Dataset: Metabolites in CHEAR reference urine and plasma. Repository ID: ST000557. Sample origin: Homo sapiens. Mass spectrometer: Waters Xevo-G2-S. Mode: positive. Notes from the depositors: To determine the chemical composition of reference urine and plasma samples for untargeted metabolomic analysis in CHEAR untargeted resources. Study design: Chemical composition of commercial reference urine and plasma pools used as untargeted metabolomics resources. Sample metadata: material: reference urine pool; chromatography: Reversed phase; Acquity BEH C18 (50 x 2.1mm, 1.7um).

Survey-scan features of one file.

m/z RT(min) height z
629.194 1.69 5.2e2 -
505.146 1.69 5.1e2 -
1179.312 1.69 4.7e2 -
1059.160 1.69 3.9e2 -
757.235 1.69 3.8e2 -
598.048 1.69 3.6e2 -
639.658 1.70 1.4e3 -
1089.630 1.70 9.3e2 -
753.670 1.70 9.0e2 -
773.175 1.70 8.4e2 -
1173.973 1.70 7.8e2 -
753.140 1.70 7.8e2 -
1130.742 1.70 7.7e2 -
1172.578 1.70 7.2e2 -
880.276 1.70 6.0e2 -
1016.239 1.70 5.2e2 -
1006.687 1.70 5.1e2 2
526.114 1.70 5.0e2 -
753.223 1.70 4.5e2 -
1130.849 1.70 4.5e2 -
1102.907 1.70 3.8e2 -
929.580 1.70 3.7e2 -
1058.135 1.70 3.4e2 -
1130.777 1.72 1.4e3 -
1005.785 1.72 1.3e3 -
629.130 1.72 1.2e3 -
1132.273 1.72 7.2e2 -
1173.950 1.72 7.1e2 -
1012.934 1.72 6.0e2 -
1004.221 1.72 6.0e2 2
327.986 1.72 5.7e2 -
766.656 1.72 4.9e2 -
752.190 1.72 4.8e2 -
640.179 1.72 4.5e2 -
1180.295 1.72 4.0e2 -
766.183 1.74 1.4e3 -
891.713 1.74 1.1e3 2
878.708 1.74 9.6e2 -
776.195 1.74 8.3e2 -
522.090 1.74 7.9e2 -
